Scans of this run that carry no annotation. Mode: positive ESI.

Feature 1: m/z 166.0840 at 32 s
84.952 ... 43
102.966 ... 7
118.938 ... 8
120.076 ... 100
121.082 ... 6
131.045 ... 5
136.949 ... 4
143.994 ... 13
162.005 ... 9
166.083 ... 28

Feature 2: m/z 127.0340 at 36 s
82.060 ... 9
84.954 ... 51
89.932 ... 5
102.964 ... 6
109.022 ... 33
109.092 ... 5
120.978 ... 5
127.034 ... 100

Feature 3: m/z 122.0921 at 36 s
99.943 ... 5
105.063 ... 100
106.043 ... 10
106.066 ... 7
118.964 ... 6

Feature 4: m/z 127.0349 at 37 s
81.028 ... 5
81.060 ... 6
84.954 ... 25
92.020 ... 7
102.965 ... 18
108.042 ... 12
109.023 ... 26
109.058 ... 5
127.035 ... 100

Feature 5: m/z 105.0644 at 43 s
99.936 ... 8
102.010 ... 6
105.063 ... 100

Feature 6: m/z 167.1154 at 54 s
84.952 ... 67
95.081 ... 9
102.967 ... 12
103.041 ... 12
113.105 ... 6
120.971 ... 8
125.981 ... 12
130.998 ... 9
138.078 ... 7
139.120 ... 70
140.030 ... 7
140.094 ... 9
141.945 ... 10
143.968 ... 12
143.993 ... 12
144.047 ... 9
153.053 ... 14
167.116 ... 100

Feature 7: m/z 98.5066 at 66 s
76.993 ... 8
81.031 ... 7
87.001 ... 38
92.980 ... 13
96.004 ... 100

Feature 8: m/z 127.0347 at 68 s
81.026 ... 7
84.953 ... 40
85.956 ... 7
95.042 ... 10
100.031 ... 4
108.036 ... 8
109.023 ... 23
127.033 ... 100

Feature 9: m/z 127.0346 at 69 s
81.026 ... 7
81.064 ... 4
84.950 ... 18
98.093 ... 7
108.005 ... 12
109.022 ... 29
120.977 ... 15
127.034 ... 100

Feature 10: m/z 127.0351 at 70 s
81.018 ... 7
81.028 ... 13
84.953 ... 55
102.967 ... 17
109.024 ... 33
115.938 ... 7
115.978 ... 8
127.034 ... 100

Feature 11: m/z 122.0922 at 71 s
79.047 ... 5
88.018 ... 8
93.015 ... 8
95.042 ... 6
99.943 ... 7
105.039 ... 6
105.064 ... 100
106.070 ... 17
109.023 ... 7
113.960 ... 5
116.990 ... 7
122.094 ... 29

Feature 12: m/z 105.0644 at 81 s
77.029 ... 9
103.050 ... 13
105.065 ... 100

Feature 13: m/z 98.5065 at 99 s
77.994 ... 8
85.999 ... 11
86.998 ... 58
88.946 ... 8
95.005 ... 19
96.003 ... 100

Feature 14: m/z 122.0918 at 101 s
79.046 ... 8
79.976 ... 7
95.041 ... 7
105.064 ... 100
110.858 ... 6
122.092 ... 39

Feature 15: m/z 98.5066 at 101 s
78.008 ... 5
78.023 ... 6
86.999 ... 68
88.016 ... 15
95.971 ... 10
96.002 ... 100

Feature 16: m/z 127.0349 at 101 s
81.026 ... 4
81.041 ... 8
84.953 ... 18
103.014 ... 8
109.025 ... 44
116.959 ... 6
127.036 ... 100

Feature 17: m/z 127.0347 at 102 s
81.009 ... 7
84.953 ... 39
98.997 ... 6
100.051 ... 9
108.052 ... 6
109.024 ... 36
115.022 ... 8
127.035 ... 100

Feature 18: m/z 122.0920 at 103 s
77.031 ... 6
78.981 ... 6
97.988 ... 10
105.041 ... 8
105.063 ... 100
106.067 ... 24
113.958 ... 5
117.954 ... 7
119.011 ... 8
122.091 ... 34

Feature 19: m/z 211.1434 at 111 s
86.091 ... 16
98.054 ... 7
114.087 ... 9
123.038 ... 4
138.125 ... 14
141.099 ... 3
146.026 ... 8
151.033 ... 3
154.057 ... 3
154.078 ... 4
155.079 ... 3
171.104 ... 4
174.988 ... 3
183.145 ... 5
184.152 ... 4
195.124 ... 3
207.025 ... 3
211.146 ... 100

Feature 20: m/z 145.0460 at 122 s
79.010 ... 11
81.028 ... 7
84.955 ... 22
86.949 ... 9
99.036 ... 16
102.966 ... 11
116.058 ... 6
118.006 ... 12
119.011 ... 6
127.035 ... 28
130.024 ... 5
135.004 ... 12
145.044 ... 100

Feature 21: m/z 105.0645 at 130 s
79.047 ... 14
81.022 ... 5
88.015 ... 14
103.046 ... 17
105.065 ... 100

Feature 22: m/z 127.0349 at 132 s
81.015 ... 5
84.079 ... 7
84.964 ... 12
102.962 ... 5
109.025 ... 32
120.978 ... 5
127.035 ... 100

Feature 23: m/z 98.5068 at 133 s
80.005 ... 11
86.001 ... 19
86.997 ... 64
96.003 ... 100
96.070 ... 5

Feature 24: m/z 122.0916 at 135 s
79.047 ... 8
95.043 ... 15
97.987 ... 8
105.064 ... 100
107.020 ... 13
118.963 ... 5

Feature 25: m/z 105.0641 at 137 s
79.046 ... 14
81.008 ... 11
103.040 ... 8
105.064 ... 100

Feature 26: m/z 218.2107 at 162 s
88.067 ... 11
102.085 ... 4
105.027 ... 6
106.083 ... 11
112.020 ... 11
130.997 ... 8
131.925 ... 6
133.916 ... 6
157.989 ... 6
158.996 ... 8
159.055 ... 5
166.000 ... 8
171.079 ... 9
212.015 ... 7
212.972 ... 7
216.083 ... 7
218.208 ... 100

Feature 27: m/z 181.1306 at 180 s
74.969 ... 11
106.932 ... 15
122.083 ... 12
124.049 ... 9
138.061 ... 12
138.083 ... 9
139.067 ... 8
141.955 ... 12
143.961 ... 14
146.074 ... 10
153.134 ... 39
155.081 ... 13
159.962 ... 15
163.083 ... 10
168.060 ... 15
169.055 ... 13
177.979 ... 14
181.131 ... 100

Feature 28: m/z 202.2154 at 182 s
84.958 ... 5
136.003 ... 8
153.952 ... 9
168.020 ... 5
168.978 ... 7
171.069 ... 15
178.977 ... 7
198.965 ... 7
202.215 ... 100

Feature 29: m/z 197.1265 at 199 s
98.054 ... 10
100.073 ... 3
101.072 ... 4
115.955 ... 3
133.964 ... 5
138.045 ... 2
154.073 ... 17
156.039 ... 4
157.072 ... 4
169.131 ... 18
174.040 ... 3
174.946 ... 3
178.119 ... 5
185.069 ... 4
189.976 ... 4
197.128 ... 100

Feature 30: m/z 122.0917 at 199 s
79.049 ... 8
103.049 ... 11
105.063 ... 100
106.067 ... 15

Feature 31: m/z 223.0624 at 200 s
100.985 ... 8
105.028 ... 10
115.996 ... 10
149.014 ... 9
164.028 ... 9
176.124 ... 8
181.991 ... 9
191.000 ... 11
191.062 ... 14
192.021 ... 9
194.994 ... 8
196.978 ... 10
202.018 ... 15
207.034 ... 29
209.009 ... 66
210.014 ... 18
211.011 ... 20
223.063 ... 100

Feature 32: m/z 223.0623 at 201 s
111.979 ... 7
120.078 ... 9
149.010 ... 10
150.963 ... 10
158.970 ... 9
162.138 ... 9
177.973 ... 11
180.973 ... 7
187.963 ... 8
191.001 ... 7
192.002 ... 9
192.994 ... 7
195.000 ... 9
199.954 ... 11
207.029 ... 11
208.030 ... 11
209.014 ... 31
223.063 ... 100

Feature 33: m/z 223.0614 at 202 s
120.076 ... 12
127.006 ... 18
148.956 ... 12
149.010 ... 13
159.966 ... 40
178.969 ... 13
181.068 ... 16
182.978 ... 11
189.018 ... 11
191.008 ... 16
196.976 ... 13
201.061 ... 11
204.889 ... 11
207.006 ... 13
207.030 ... 37
209.009 ... 52
211.005 ... 11
223.059 ... 100

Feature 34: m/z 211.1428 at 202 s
84.955 ... 2
86.091 ... 16
87.077 ... 2
98.054 ... 4
99.060 ... 3
125.989 ... 3
127.082 ... 2
149.012 ... 5
154.071 ... 6
155.138 ... 3
164.093 ... 3
167.010 ... 2
183.141 ... 4
189.078 ... 3
190.017 ... 2
207.016 ... 3
209.050 ... 3
211.141 ... 100

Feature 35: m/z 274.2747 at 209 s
80.944 ... 9
84.949 ... 5
86.053 ... 7
143.004 ... 6
148.045 ... 4
208.019 ... 6
210.923 ... 6
224.125 ... 6
233.126 ... 4
242.997 ... 4
245.069 ... 5
251.953 ... 8
252.075 ... 10
254.253 ... 8
255.251 ... 30
256.261 ... 6
272.252 ... 6
274.276 ... 100

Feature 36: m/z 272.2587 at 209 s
100.071 ... 8
105.070 ... 7
153.998 ... 6
181.102 ... 8
185.011 ... 8
187.995 ... 9
188.019 ... 6
204.090 ... 9
217.004 ... 6
233.126 ... 18
236.107 ... 7
236.973 ... 8
252.956 ... 7
254.244 ... 100
255.247 ... 7
256.263 ... 9
257.145 ... 11
272.261 ... 65

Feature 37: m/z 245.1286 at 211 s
82.937 ... 49
120.079 ... 100
138.986 ... 69
146.995 ... 40
148.036 ... 53
156.086 ... 56
181.098 ... 49
186.063 ... 42
192.996 ... 38
198.988 ... 53
202.021 ... 76
202.978 ... 53
213.100 ... 56
217.129 ... 71
221.025 ... 44
223.056 ... 58
227.213 ... 42
234.088 ... 71

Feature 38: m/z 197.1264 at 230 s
98.053 ... 17
139.072 ... 5
149.006 ... 5
154.073 ... 16
157.037 ... 5
169.075 ... 3
169.146 ... 4
171.046 ... 4
173.000 ... 3
175.964 ... 4
179.011 ... 5
186.080 ... 5
197.127 ... 100

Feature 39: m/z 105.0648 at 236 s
86.052 ... 8
88.041 ... 6
105.063 ... 100

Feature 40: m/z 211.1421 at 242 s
86.089 ... 10
98.053 ... 4
108.022 ... 2
109.096 ... 2
113.066 ... 2
115.946 ... 2
117.087 ... 2
138.127 ... 2
154.067 ... 3
168.136 ... 2
168.946 ... 2
183.143 ... 5
184.143 ... 3
185.153 ... 2
200.040 ... 2
204.939 ... 2
207.097 ... 2
211.141 ... 100

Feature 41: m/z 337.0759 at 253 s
84.951 ... 10
152.099 ... 5
212.973 ... 4
223.062 ... 6
225.019 ... 6
228.997 ... 4
240.925 ... 4
253.080 ... 5
270.970 ... 5
273.019 ... 6
285.073 ... 4
304.049 ... 5
313.107 ... 5
315.059 ... 6
331.120 ... 7
332.127 ... 4
335.218 ... 13
337.076 ... 100

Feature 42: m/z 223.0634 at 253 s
91.053 ... 63
123.079 ... 53
140.980 ... 51
141.951 ... 51
149.009 ... 58
169.015 ... 100
186.031 ... 88
198.952 ... 60
198.983 ... 49
207.021 ... 84
208.990 ... 63

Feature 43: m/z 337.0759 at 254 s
146.086 ... 4
158.922 ... 5
166.910 ... 4
179.065 ... 4
209.005 ... 5
214.153 ... 5
243.950 ... 4
260.991 ... 4
264.006 ... 5
284.109 ... 4
285.103 ... 5
303.193 ... 5
305.030 ... 6
331.121 ... 9
331.213 ... 5
333.128 ... 4
335.017 ... 5
337.076 ... 100

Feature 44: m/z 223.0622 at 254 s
120.980 ... 37
155.023 ... 49
155.967 ... 28
158.911 ... 40
161.011 ... 37
164.977 ... 28
169.032 ... 26
177.976 ... 28
182.946 ... 18
190.995 ... 44
194.995 ... 32
196.038 ... 18
207.027 ... 32
207.816 ... 28
209.011 ... 100
209.038 ... 19
210.007 ... 26

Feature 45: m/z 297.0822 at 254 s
91.050 ... 61
169.958 ... 59
176.983 ... 37
178.953 ... 34
179.132 ... 61
196.984 ... 44
210.012 ... 63
225.037 ... 56
227.022 ... 68
255.006 ... 31
259.046 ... 31
265.017 ... 27
266.034 ... 34
267.001 ... 100
271.001 ... 51
283.035 ... 73
285.002 ... 37
295.150 ... 29

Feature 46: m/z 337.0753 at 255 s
83.014 ... 7
133.093 ... 9
143.989 ... 8
149.010 ... 9
186.831 ... 9
187.987 ... 9
190.146 ... 8
219.027 ... 8
221.140 ... 11
259.990 ... 9
260.954 ... 8
261.982 ... 9
268.012 ... 8
277.114 ... 9
310.916 ... 8
320.990 ... 9
331.121 ... 11
337.079 ... 100

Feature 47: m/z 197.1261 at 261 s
93.014 ... 8
98.054 ... 6
100.070 ... 7
115.957 ... 11
126.927 ... 5
132.977 ... 5
151.129 ... 6
153.061 ... 6
154.064 ... 4
158.022 ... 7
158.991 ... 7
161.097 ... 9
163.140 ... 5
164.055 ... 7
169.129 ... 14
169.985 ... 5
182.086 ... 6
197.127 ... 100

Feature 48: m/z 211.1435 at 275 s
81.068 ... 6
86.089 ... 29
87.951 ... 4
95.079 ... 5
98.056 ... 11
126.067 ... 5
138.122 ... 8
138.993 ... 5
155.073 ... 3
160.899 ... 3
166.120 ... 3
168.134 ... 3
186.995 ... 5
195.029 ... 5
197.945 ... 3
207.081 ... 4
209.218 ... 4
211.146 ... 100

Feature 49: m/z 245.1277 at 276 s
120.075 ... 17
154.058 ... 8
155.071 ... 9
164.943 ... 8
169.023 ... 12
179.872 ... 14
184.178 ... 15
185.038 ... 5
206.972 ... 17
217.137 ... 14
219.041 ... 11
226.181 ... 14
230.026 ... 6
230.111 ... 17
239.033 ... 18
243.289 ... 14
245.125 ... 100

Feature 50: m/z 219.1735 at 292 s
90.973 ... 10
94.891 ... 10
128.049 ... 10
133.096 ... 12
135.074 ... 9
135.925 ... 7
146.073 ... 7
146.106 ... 7
149.004 ... 9
153.138 ... 13
163.105 ... 11
173.102 ... 12
177.008 ... 16
189.005 ... 8
194.963 ... 11
204.028 ... 10
215.022 ... 15
219.171 ... 100

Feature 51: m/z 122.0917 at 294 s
79.046 ... 11
96.047 ... 8
105.064 ... 100
109.938 ... 12
113.956 ... 5
122.089 ... 19

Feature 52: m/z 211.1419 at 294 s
84.954 ... 3
86.074 ... 4
86.090 ... 10
97.035 ... 5
98.052 ... 12
99.055 ... 4
114.088 ... 14
133.094 ... 4
138.124 ... 5
151.030 ... 2
154.049 ... 5
155.157 ... 3
167.135 ... 5
168.858 ... 3
183.149 ... 3
187.002 ... 3
211.141 ... 100

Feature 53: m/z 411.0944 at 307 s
80.941 ... 3
85.019 ... 3
172.954 ... 4
176.021 ... 3
178.992 ... 4
184.944 ... 2
206.999 ... 3
227.027 ... 4
317.093 ... 3
325.233 ... 3
331.909 ... 3
336.153 ... 3
338.985 ... 3
350.872 ... 3
371.145 ... 4
403.140 ... 3
409.176 ... 3
411.096 ... 100

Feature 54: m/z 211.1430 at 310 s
86.090 ... 18
98.055 ... 3
100.987 ... 3
114.086 ... 7
130.936 ... 3
148.083 ... 3
149.935 ... 3
154.072 ... 3
167.150 ... 3
174.991 ... 3
183.147 ... 7
189.004 ... 2
193.032 ... 3
195.116 ... 6
201.981 ... 3
204.959 ... 2
209.029 ... 2
211.141 ... 100

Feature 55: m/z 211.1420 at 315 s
86.090 ... 23
98.054 ... 5
102.970 ... 6
112.023 ... 5
114.086 ... 5
130.998 ... 4
140.065 ... 4
149.004 ... 3
154.071 ... 6
155.154 ... 6
177.011 ... 5
183.149 ... 15
187.009 ... 4
189.075 ... 4
209.126 ... 4
211.144 ... 100

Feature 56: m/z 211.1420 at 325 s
86.085 ... 6
98.055 ... 19
114.087 ... 11
138.118 ... 4
154.071 ... 13
156.979 ... 4
166.025 ... 3
183.149 ... 18
184.154 ... 6
193.993 ... 3
211.142 ... 100

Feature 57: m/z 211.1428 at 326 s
86.089 ... 10
98.053 ... 13
103.973 ... 5
114.087 ... 5
127.083 ... 3
138.130 ... 9
139.054 ... 5
149.001 ... 5
154.070 ... 9
155.078 ... 5
168.132 ... 3
170.992 ... 3
183.144 ... 5
187.831 ... 5
188.102 ... 4
188.180 ... 4
206.033 ... 5
211.141 ... 100

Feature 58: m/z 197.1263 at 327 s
74.925 ... 5
133.966 ... 3
141.141 ... 8
151.974 ... 4
154.070 ... 7
155.079 ... 5
169.128 ... 15
170.132 ... 3
171.995 ... 3
179.073 ... 5
179.131 ... 3
181.097 ... 3
182.083 ... 4
182.908 ... 3
195.119 ... 4
197.125 ... 100

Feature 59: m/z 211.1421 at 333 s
86.092 ... 17
98.053 ... 6
114.082 ... 7
123.074 ... 4
138.122 ... 3
166.055 ... 5
167.025 ... 6
169.021 ... 4
183.145 ... 12
197.126 ... 4
211.143 ... 100

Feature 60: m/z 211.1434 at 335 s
74.923 ... 6
83.080 ... 7
86.090 ... 30
98.054 ... 17
114.087 ... 5
125.054 ... 5
128.042 ... 6
133.970 ... 11
137.064 ... 7
138.114 ... 5
154.082 ... 8
165.132 ... 6
169.886 ... 5
171.106 ... 8
186.982 ... 5
188.118 ... 10
211.141 ... 100

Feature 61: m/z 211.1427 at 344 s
86.049 ... 4
86.092 ... 21
97.053 ... 4
98.054 ... 11
107.078 ... 4
109.073 ... 3
113.985 ... 4
114.085 ... 8
128.962 ... 3
128.983 ... 3
138.122 ... 6
154.073 ... 3
154.973 ... 4
183.141 ... 10
198.931 ... 2
211.141 ... 100

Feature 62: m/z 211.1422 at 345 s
86.090 ... 15
98.053 ... 14
114.090 ... 5
121.012 ... 5
122.960 ... 3
125.052 ... 4
138.124 ... 10
152.972 ... 4
156.155 ... 4
166.000 ... 4
211.141 ... 100

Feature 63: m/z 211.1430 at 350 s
81.050 ... 3
86.089 ... 23
98.055 ... 16
114.088 ... 9
127.080 ... 8
138.124 ... 4
154.071 ... 17
155.079 ... 6
165.022 ... 3
168.134 ... 2
169.092 ... 4
169.963 ... 7
180.078 ... 4
184.149 ... 8
193.123 ... 5
194.077 ... 3
211.142 ... 100

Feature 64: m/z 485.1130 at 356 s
95.079 ... 2
139.885 ... 3
144.988 ... 2
202.906 ... 3
204.011 ... 2
227.045 ... 7
273.973 ... 2
294.930 ... 3
297.070 ... 2
299.082 ... 3
300.073 ... 3
324.192 ... 2
395.092 ... 3
398.974 ... 3
423.037 ... 2
459.193 ... 3
469.239 ... 3
485.115 ... 100

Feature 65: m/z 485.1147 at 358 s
197.119 ... 1
227.042 ... 2
229.033 ... 1
239.110 ... 2
245.051 ... 1
274.848 ... 1
288.966 ... 1
294.873 ... 1
356.070 ... 2
357.072 ... 2
371.115 ... 2
371.968 ... 1
407.231 ... 2
408.055 ... 1
426.097 ... 1
443.795 ... 1
461.246 ... 1
485.115 ... 100

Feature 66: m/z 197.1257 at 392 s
105.023 ... 4
118.932 ... 4
120.952 ... 4
121.094 ... 6
124.109 ... 8
141.134 ... 6
142.037 ... 6
154.069 ... 4
167.021 ... 6
168.065 ... 6
169.134 ... 16
173.991 ... 3
185.008 ... 7
192.905 ... 3
197.125 ... 100

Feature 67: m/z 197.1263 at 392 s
98.052 ... 5
102.944 ... 9
103.940 ... 9
125.958 ... 10
136.080 ... 7
137.057 ... 9
139.942 ... 9
140.999 ... 10
143.970 ... 16
154.073 ... 10
169.133 ... 17
172.977 ... 6
197.126 ... 100

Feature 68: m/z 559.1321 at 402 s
85.097 ... 2
190.857 ... 2
206.145 ... 1
223.066 ... 5
225.059 ... 2
267.008 ... 1
287.008 ... 2
299.070 ... 2
300.075 ... 2
342.770 ... 1
355.076 ... 2
356.073 ... 1
357.074 ... 3
371.101 ... 3
404.742 ... 1
424.948 ... 1
542.710 ... 1
559.132 ... 100

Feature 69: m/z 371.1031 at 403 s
75.036 ... 8
91.051 ... 35
94.035 ... 8
116.936 ... 7
223.028 ... 14
267.002 ... 22
268.978 ... 42
270.970 ... 7
283.027 ... 26
285.010 ... 100
286.008 ... 8
287.009 ... 9
299.060 ... 40
303.010 ... 11
349.076 ... 8
355.073 ... 51
356.072 ... 14
357.069 ... 22

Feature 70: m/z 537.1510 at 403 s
209.012 ... 26
223.061 ... 68
224.064 ... 17
225.042 ... 100
226.044 ... 14
227.027 ... 21
266.998 ... 16
268.980 ... 22
282.282 ... 23
285.010 ... 41
297.078 ... 15
299.061 ... 70
300.064 ... 25
355.070 ... 88
356.070 ... 34
357.075 ... 19
371.100 ... 66
372.103 ... 21

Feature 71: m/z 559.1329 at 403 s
167.054 ... 1
223.065 ... 2
224.060 ... 1
225.042 ... 3
225.061 ... 3
226.043 ... 2
227.039 ... 3
228.019 ... 1
267.999 ... 1
298.081 ... 1
299.083 ... 2
302.058 ... 1
355.070 ... 1
357.067 ... 5
371.105 ... 2
372.104 ... 2
373.106 ... 1
559.133 ... 100

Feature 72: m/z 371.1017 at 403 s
91.051 ... 43
162.928 ... 11
165.076 ... 9
169.032 ... 17
209.007 ... 11
215.980 ... 9
247.015 ... 14
268.979 ... 26
269.043 ... 10
270.971 ... 11
279.148 ... 13
283.031 ... 21
285.008 ... 79
287.005 ... 24
299.059 ... 15
355.070 ... 100
356.069 ... 24
357.065 ... 19

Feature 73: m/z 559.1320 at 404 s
162.903 ... 2
203.048 ... 2
223.064 ... 4
225.042 ... 2
227.055 ... 2
237.064 ... 2
299.064 ... 4
321.104 ... 3
355.083 ... 5
357.075 ... 3
361.050 ... 2
371.099 ... 2
373.095 ... 3
375.065 ... 2
392.219 ... 2
557.122 ... 2
557.282 ... 2
559.133 ... 100

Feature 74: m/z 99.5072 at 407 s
87.998 ... 11
88.019 ... 10
90.945 ... 7
96.002 ... 18
97.003 ... 100

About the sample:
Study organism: Homo sapiens
Mass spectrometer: maXis
Extract: SPE, 100% methanol elution
Strain: Microbacterium sp. F0373
Material: culture supernatant
Medium: tryptic soy broth
Setting: aerobic
Method: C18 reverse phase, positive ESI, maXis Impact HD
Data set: HMP cultures full set
Tags: bacteria, cultures, gut
